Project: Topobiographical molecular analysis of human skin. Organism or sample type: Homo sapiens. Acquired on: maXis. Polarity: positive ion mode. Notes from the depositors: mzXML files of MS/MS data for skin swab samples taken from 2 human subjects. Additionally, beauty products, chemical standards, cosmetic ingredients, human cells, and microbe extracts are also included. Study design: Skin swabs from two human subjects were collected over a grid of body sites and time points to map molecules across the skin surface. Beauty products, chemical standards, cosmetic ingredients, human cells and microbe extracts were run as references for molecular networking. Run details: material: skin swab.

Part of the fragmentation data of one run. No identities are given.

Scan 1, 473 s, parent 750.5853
115.111 339
117.089 215
133.084 186
173.154 726
174.154 168
214.154 146
231.195 343
233.178 204
261.209 157
269.719 324
272.197 182
289.237 186
298.743 299
299.739 153
301.219 142
327.763 164
347.277 131
424.323 135
463.364 146
655.521 153
729.563 179
743.549 109
744.066 124
745.530 113
746.593 999
747.592 409
748.476 109
748.600 113

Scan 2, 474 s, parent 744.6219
115.111 338
117.093 228
133.087 296
173.154 437
175.132 296
177.114 209
203.164 114
205.137 148
214.153 247
231.194 251
233.172 312
243.175 182
269.721 205
289.239 232
291.219 122
298.744 141
301.216 167
313.305 175
328.261 152
347.277 194
353.207 118
357.339 194
405.321 175
463.360 141
503.303 342
727.554 999
728.559 528
729.551 217

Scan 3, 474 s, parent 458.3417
133.085 49
151.097 237
152.099 45
165.972 41
173.151 108
197.085 63
233.177 43
299.297 43
361.331 999
362.334 233
378.360 50
456.349 43

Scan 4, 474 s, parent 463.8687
115.111 91
173.153 71
214.152 99
243.178 72
272.197 68
301.725 65
383.311 999
384.315 238
385.313 46
413.380 44
452.852 110
454.317 60
455.329 181
455.829 150
461.365 57

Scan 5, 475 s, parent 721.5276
145.065 825
151.006 912
199.133 782
228.207 825
243.119 782
243.171 825
269.734 868
333.167 955
337.109 999
365.156 912
379.322 955
381.105 565
389.295 868
393.283 825
420.860 825
485.251 651
549.369 608
557.161 999
575.032 912
683.478 825
706.693 825
719.432 695
719.550 738

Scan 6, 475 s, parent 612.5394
97.099 76
117.092 117
125.065 79
139.108 82
177.114 220
178.118 76
188.101 79
199.136 79
265.166 106
309.189 134
313.307 134
314.312 117
327.203 100
357.336 196
358.330 76
371.227 93
395.366 86
507.406 76
507.438 82
532.355 76
559.077 79
578.737 106
595.479 999
595.545 82
595.593 96
596.480 481
597.485 117
609.916 86

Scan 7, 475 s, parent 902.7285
115.112 243
117.093 324
173.155 999
174.162 234
175.131 270
189.156 180
219.171 180
228.204 216
231.160 198
231.196 585
232.205 189
289.235 450
291.216 252
309.227 234
321.064 180
333.145 207
347.285 297
392.203 171
405.322 270
421.333 189
443.374 189
485.249 252
539.433 189
679.461 270
703.372 234
743.441 225
887.658 477
888.656 234

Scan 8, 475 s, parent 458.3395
105.069 87
117.094 66
130.092 53
131.085 55
133.090 103
139.072 55
145.120 58
151.096 309
152.102 53
187.092 58
187.149 53
189.129 55
193.034 61
199.122 55
214.153 58
246.184 61
299.293 71
319.314 53
323.287 53
325.303 53
361.332 999
362.331 137
425.346 55
439.331 63
441.388 77
455.337 137
456.340 71
456.395 108

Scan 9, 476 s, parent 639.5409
111.117 174
117.090 198
133.086 999
134.089 230
161.118 192
168.107 180
177.110 577
221.137 732
225.257 254
226.253 198
243.183 161
265.170 372
283.184 180
287.186 192
309.180 167
311.258 155
313.310 713
314.321 236
353.215 205
357.334 490
358.339 286
371.228 205
415.254 540
416.262 217
445.395 254
557.203 155
595.478 528
637.425 211

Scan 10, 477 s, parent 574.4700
93.074 500
111.078 605
119.088 500
141.110 578
199.136 500
199.993 500
203.137 500
205.001 552
226.262 500
227.199 578
249.178 605
281.247 578
317.158 552
331.218 500
337.111 473
343.199 500
367.340 526
383.250 631
383.305 526
413.369 999
485.393 500
527.999 526
540.898 605
542.875 500
554.462 500
555.470 657
565.374 447
571.478 999

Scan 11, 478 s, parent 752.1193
101.092 255
115.110 574
117.090 999
133.087 446
173.121 223
173.152 999
175.133 361
185.131 287
220.108 223
231.189 372
233.174 553
289.235 266
303.846 223
306.190 234
314.204 234
327.739 234
347.282 223
365.138 585
365.780 244
409.268 244
482.367 234
487.318 298
571.376 223
737.512 372
743.566 244
744.072 308
746.041 340
749.532 521

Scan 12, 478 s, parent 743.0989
111.114 274
115.111 488
173.154 999
174.151 250
175.133 392
231.197 690
232.202 440
233.174 333
243.172 262
269.719 595
289.241 357
298.731 595
301.173 285
307.251 333
308.252 262
330.242 262
336.766 274
359.246 309
365.777 309
366.293 274
385.809 285
473.375 285
533.374 274
603.426 262
620.452 321
671.400 262
724.541 297
734.540 381

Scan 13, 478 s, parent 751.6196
107.962 231
115.074 252
115.111 789
117.090 925
118.092 242
173.154 999
175.135 242
179.145 242
231.191 526
233.177 252
256.178 263
269.225 252
290.850 242
324.891 305
337.109 231
365.136 273
366.937 221
387.275 231
397.239 242
422.988 221
487.327 315
523.359 221
677.493 326
695.459 315
715.818 231
743.065 263
743.563 358
744.065 442

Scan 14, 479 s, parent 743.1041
115.111 825
117.092 550
159.137 492
173.151 999
174.160 347
175.132 869
189.077 333
231.195 912
232.201 478
233.176 449
249.210 347
269.719 695
270.221 347
291.223 738
298.739 347
299.746 405
327.758 347
338.238 333
356.782 680
385.798 347
409.144 420
443.852 507
453.842 333
466.243 333
568.931 333
648.474 434
714.557 333
734.561 507

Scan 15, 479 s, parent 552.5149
107.966 120
133.085 823
141.165 201
177.112 693
199.151 120
217.104 115
221.143 311
222.142 143
225.259 105
239.148 139
269.284 177
307.252 110
313.311 316
314.314 230
315.266 124
327.201 923
328.194 143
357.336 536
358.342 105
384.220 129
402.364 105
419.365 196
427.345 292
463.392 163
471.372 253
507.425 999
508.428 397
529.305 139

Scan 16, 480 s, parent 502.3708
124.991 49
127.992 45
141.113 47
173.158 47
195.121 168
265.253 42
273.190 42
405.358 999
406.361 189
407.380 42
422.386 89
423.389 68
500.285 42
500.375 73

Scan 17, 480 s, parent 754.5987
115.113 66
117.090 77
173.155 131
200.868 42
231.198 44
233.176 101
269.711 47
289.238 54
298.745 63
313.205 57
337.104 54
365.139 44
538.431 49
743.059 60
743.565 61
751.233 52
751.572 864
752.075 999
752.350 46
752.578 571
753.076 206

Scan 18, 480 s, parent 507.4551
133.085 288
134.089 52
177.112 229
195.124 46
221.137 53
239.150 72
269.284 41
283.175 224
284.179 61
313.311 92
314.313 45
357.336 62
405.357 58
427.339 999
428.344 238
429.348 49
463.400 205
464.401 68

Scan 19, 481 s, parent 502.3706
195.122 75
196.129 43
405.357 999
406.360 294
407.369 53
422.385 56

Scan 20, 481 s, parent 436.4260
127.148 44
133.086 165
177.112 179
195.123 429
196.125 46
225.261 58
313.310 82
419.372 999
420.374 297
421.374 62

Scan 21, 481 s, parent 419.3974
112.120 104
113.133 77
117.091 77
125.134 81
127.146 85
133.086 405
149.021 81
151.096 166
169.194 73
177.114 197
190.125 77
195.120 999
196.128 85
219.133 77
225.254 66
271.248 73
303.195 81
313.322 120
315.079 96
358.331 77
363.695 81
376.956 89
383.333 66
390.253 73
401.230 81
405.361 104
417.189 81

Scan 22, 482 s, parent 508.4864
133.083 91
177.113 60
313.306 51
427.339 999
428.342 376
429.345 53
463.399 421
464.405 78
465.406 47

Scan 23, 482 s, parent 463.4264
97.104 68
113.132 68
117.092 71
131.083 71
133.085 876
134.090 71
141.164 111
151.097 200
153.170 80
155.179 142
156.185 108
171.998 71
177.113 496
178.113 151
195.123 290
208.118 65
221.136 102
225.252 188
239.149 990
240.154 111
313.309 278
314.313 142
357.342 111
416.349 68
419.372 999
420.374 410
421.382 114
446.179 65

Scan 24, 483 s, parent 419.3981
107.070 48
113.130 46
133.085 490
141.164 40
151.096 105
177.112 304
195.122 999
196.126 89
225.257 58
313.311 76

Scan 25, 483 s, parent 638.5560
97.101 182
117.092 87
133.057 83
133.085 124
156.110 95
177.111 206
193.103 83
199.125 120
211.152 116
221.135 219
222.166 91
227.136 78
232.150 78
243.084 95
265.164 87
307.837 91
348.787 78
371.227 169
383.357 128
397.330 140
425.141 91
445.373 87
464.368 78
603.401 83
621.492 999
622.493 417
623.506 95
632.399 107

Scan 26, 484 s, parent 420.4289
107.069 96
108.076 101
111.117 117
133.086 852
134.089 112
139.148 101
141.162 96
151.099 330
152.107 137
177.110 132
177.131 106
178.117 96
195.121 999
196.126 127
225.256 86
227.206 117
247.208 96
261.192 101
283.248 101
285.282 96
313.306 213
354.306 198
361.243 112
375.342 446
376.351 193
380.814 117
403.289 96
406.350 147

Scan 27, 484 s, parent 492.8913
115.075 86
115.111 383
143.107 170
173.153 513
174.155 105
175.132 120
203.160 101
214.155 223
231.193 266
233.175 115
243.176 201
251.187 91
269.719 172
272.196 187
301.213 91
301.720 115
330.242 120
347.281 84
481.869 999
482.377 532
482.871 240
484.348 522
484.853 601
485.351 256
490.380 204
490.890 316
491.386 189

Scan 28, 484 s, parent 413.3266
122.070 488
353.306 999
383.134 441
393.360 534
396.333 441
396.418 581
411.205 534
411.312 511
411.341 348

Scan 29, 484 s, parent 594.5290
106.074 115
111.117 151
117.090 191
133.086 181
143.108 110
156.073 110
177.113 115
199.137 95
200.137 105
221.135 100
223.158 95
239.157 186
261.110 105
262.128 125
265.172 105
283.189 146
283.288 115
311.255 100
327.203 427
383.354 181
385.363 115
485.334 100
525.766 130
533.447 171
561.478 120
577.471 999
578.472 828
579.472 246

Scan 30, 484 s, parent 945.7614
115.111 549
117.091 86
135.083 90
173.077 86
173.154 999
174.158 86
175.132 180
209.083 90
231.195 643
233.174 205
247.055 82
249.208 106
273.223 94
276.222 82
301.718 111
319.755 90
347.276 176
349.264 90
350.293 86
359.277 86
367.272 86
407.301 82
423.330 106
463.354 164
471.384 111
524.390 90
573.309 164
711.542 86

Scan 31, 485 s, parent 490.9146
115.112 247
117.092 159
173.152 758
214.155 314
231.196 238
233.174 152
241.201 74
243.177 115
244.182 63
249.209 65
251.182 140
269.719 241
270.222 68
272.198 176
289.235 101
298.740 85
299.247 61
347.282 71
369.261 64
387.285 64
405.327 121
464.377 74
481.872 999
482.374 615
482.877 311
484.349 743
484.848 457
485.354 211

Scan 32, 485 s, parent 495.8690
115.111 188
173.155 355
185.133 111
214.156 244
231.197 212
233.176 77
243.177 205
255.153 70
272.197 164
301.217 97
302.228 75
330.239 77
330.743 89
388.784 87
429.278 106
484.350 704
484.852 504
485.353 478
485.851 217
487.329 82
492.863 895
493.362 999
493.863 514

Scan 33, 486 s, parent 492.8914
115.111 197
117.092 133
173.154 681
175.135 81
214.156 155
231.196 235
232.194 64
233.176 108
243.175 211
269.720 189
272.199 266
289.236 93
298.739 104
301.218 109
301.723 119
330.247 82
405.320 114
481.870 634
482.373 599
482.877 217
483.372 132
484.349 999
484.853 284
485.351 95
485.855 67
490.385 240
490.889 168
491.384 134

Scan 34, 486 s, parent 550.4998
95.085 47
117.068 41
117.090 55
133.083 105
151.106 45
233.117 51
283.175 96
339.328 113
449.384 49
450.387 230
451.388 107
467.416 84
471.365 999
472.365 310
533.440 700
534.443 168
535.444 78

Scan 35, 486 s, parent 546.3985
107.086 42
111.045 42
111.119 47
113.127 58
124.991 45
148.052 49
177.091 42
179.169 49
195.122 45
219.210 45
221.135 85
223.971 60
239.146 147
262.202 45
283.173 74
300.300 54
361.323 45
449.383 999
450.386 343
451.395 80
466.410 459
467.411 149
468.413 98
471.372 54
530.485 45
533.443 303
543.383 98
544.397 60

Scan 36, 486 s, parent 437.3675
91.054 190
107.086 200
107.966 190
109.107 200
133.097 419
171.116 190
173.134 304
174.134 152
175.144 200
195.122 732
201.128 190
210.084 238
213.124 190
215.138 285
227.138 171
266.162 124
269.182 190
273.216 181
277.230 181
315.234 200
332.311 181
354.297 181
361.220 209
362.297 181
395.340 181
419.372 999
420.379 162
435.306 314

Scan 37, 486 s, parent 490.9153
115.111 464
117.091 95
173.153 445
174.155 58
175.133 63
185.133 99
214.155 197
231.196 225
233.176 58
243.178 202
269.719 166
270.216 102
272.195 93
289.242 72
298.740 123
299.244 69
301.218 91
327.759 76
330.237 77
356.771 55
385.814 51
463.367 72
473.359 54
481.871 999
482.371 625
482.877 250
484.350 868
484.853 372

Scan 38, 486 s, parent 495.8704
115.112 86
117.090 111
173.153 364
185.138 114
186.122 70
214.154 162
231.194 211
239.141 83
243.175 146
244.186 72
272.198 162
272.699 102
301.715 114
311.215 81
372.246 109
429.280 74
447.320 72
449.384 81
484.351 510
484.850 359
485.351 165
486.347 74
492.863 999
493.366 874
493.867 341
494.360 97

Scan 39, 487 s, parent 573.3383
120.064 299
132.066 258
141.110 247
142.941 412
149.019 196
151.035 196
161.133 206
173.134 247
195.060 165
221.136 206
255.272 206
292.925 216
300.263 206
318.888 196
384.200 227
413.389 196
449.384 165
453.355 196
470.351 196
493.405 196
494.438 999
495.451 659
557.316 258
571.417 247

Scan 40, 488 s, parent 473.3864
97.104 74
101.096 70
104.022 74
115.113 104
123.109 70
125.100 70
137.136 74
165.186 80
173.155 334
175.132 190
183.110 80
201.162 77
204.158 87
215.175 74
216.188 70
231.192 110
232.183 77
233.176 77
261.205 77
291.220 234
295.196 74
309.283 74
347.241 74
358.286 70
423.360 100
462.836 87
465.342 114
471.366 999

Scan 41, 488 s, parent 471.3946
95.083 263
107.051 220
117.088 187
135.118 252
136.104 263
137.110 252
165.092 209
173.149 176
175.133 999
183.113 231
190.060 252
206.135 220
215.125 274
218.201 220
231.197 220
242.025 252
265.169 209
291.217 198
292.238 209
309.227 351
349.257 395
437.337 231
438.302 285
439.370 209
446.255 241
454.372 209
468.376 450
469.367 362

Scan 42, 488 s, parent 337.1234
151.096 807
186.959 730
190.872 884
237.098 999
335.305 730

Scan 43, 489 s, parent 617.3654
101.064 392
131.007 411
139.110 431
141.110 744
149.021 372
160.108 392
195.061 431
216.071 470
217.204 372
223.154 411
238.070 372
239.092 509
243.112 470
279.227 411
281.253 372
329.097 411
365.282 392
407.372 411
412.371 470
445.302 392
481.306 392
497.383 881
498.352 372
514.386 392
538.470 999
590.089 392
613.474 372
615.475 411

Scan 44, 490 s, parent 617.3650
107.003 230
110.073 275
117.087 241
125.940 230
129.013 219
173.134 241
197.080 209
201.124 187
204.091 230
222.119 241
237.069 373
280.198 230
283.194 285
287.150 285
311.300 209
313.268 209
425.334 230
449.312 384
497.378 648
513.372 505
537.441 384
538.464 999
539.463 483
552.375 209
572.427 253
579.350 241
594.313 209
615.461 285

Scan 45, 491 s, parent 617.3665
121.099 182
133.083 382
142.943 217
159.099 191
160.113 182
163.115 182
195.062 200
204.184 217
221.077 235
227.206 356
255.234 174
265.101 243
337.102 182
387.240 191
449.329 243
458.795 200
469.378 182
497.377 408
498.393 252
513.366 304
537.376 182
537.442 347
538.468 999
539.469 478
540.469 191
564.402 208
615.397 182
615.445 903

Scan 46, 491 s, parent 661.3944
109.026 126
117.958 126
129.049 168
177.113 259
188.100 126
229.022 138
235.152 156
240.083 132
254.146 156
258.181 126
265.105 289
271.179 150
287.148 168
309.196 138
311.265 156
356.294 144
391.314 162
493.360 144
506.037 144
507.420 132
529.344 132
538.467 265
541.407 890
542.409 144
607.920 132
616.956 132
651.462 253
659.479 999

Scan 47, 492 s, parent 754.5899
115.110 100
173.153 213
231.196 49
233.175 45
298.749 67
327.757 55
365.137 57
496.388 40
743.068 73
743.559 54
751.423 51
751.495 40
751.574 863
752.075 999
752.577 568
753.080 240

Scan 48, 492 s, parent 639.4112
515.391 161
516.394 50
538.452 41
555.459 49
559.418 999
560.421 402
561.425 110
631.428 46

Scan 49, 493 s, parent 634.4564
97.101 46
117.092 46
133.085 46
141.113 107
144.936 55
164.928 46
191.114 61
251.144 52
291.209 50
321.282 50
343.319 57
355.240 52
371.111 50
377.807 59
488.772 52
503.311 52
537.433 425
538.450 155
554.463 999
555.465 288
555.514 57
556.468 74
559.415 284
572.379 48
615.500 48
628.963 57
629.458 81
629.493 52

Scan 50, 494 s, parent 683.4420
116.083 43
209.163 43
227.193 45
253.196 45
263.159 43
320.384 47
365.136 57
366.140 75
415.235 63
417.803 63
463.350 43
559.416 606
560.421 209
561.424 99
582.486 57
583.495 69
584.505 43
598.503 45
600.490 49
601.138 51
603.444 999
604.446 375
604.530 65
605.446 120
666.635 55
671.488 43
681.463 55

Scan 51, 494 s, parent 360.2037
105.033 200
163.076 999
164.081 124
